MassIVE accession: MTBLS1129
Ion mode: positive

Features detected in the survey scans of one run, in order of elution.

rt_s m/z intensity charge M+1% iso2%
208 835.383 7.3e3 - - -
208 904.837 6.9e3 - - -
208 775.860 6.8e3 - - -
208 648.339 5.7e3 1 34 -
208 584.267 5.2e3 2 66 -
208 540.784 5.2e3 - - -
209 775.426 2.9e4 - - -
209 835.077 2.5e4 - - -
209 834.923 2.4e4 - - -
209 904.496 1.5e4 - - -
209 724.073 1.2e4 - - -
209 678.820 8.3e3 - - -
209 600.504 4.5e3 - - -
209 723.798 2.5e4 - - -
209 304.248 8.4e3 - - -
209 229.139 5.2e3 - - -
209 284.057 2.1e4 - - -
209 306.037 5.3e3 - - -
209 654.854 4.5e3 2 87 -
210 262.073 2.4e4 - - -
210 687.544 6.5e3 3 126 -
210 825.055 6.1e3 - - -
210 216.068 4.8e3 - - -
210 170.081 4.8e3 - - -
210 687.712 7.1e3 3 65 -
210 232.927 6.5e3 - - -
210 331.209 8.8e3 - - -
211 98.985 4.8e3 - - -
211 316.054 1.6e4 - - -
211 188.919 1.3e4 - - -
211 318.878 1.3e4 - - -
211 231.908 9.7e3 - - -
211 101.951 9.1e3 - - -
211 280.098 8.4e3 - - -
211 199.187 5.0e3 - - -
211 81.521 1.1e4 - - -
212 690.051 7.8e3 - - -
212 689.878 7.6e3 2 58 -
212 828.044 5.6e3 - - -
212 622.726 1.1e4 1 23 -
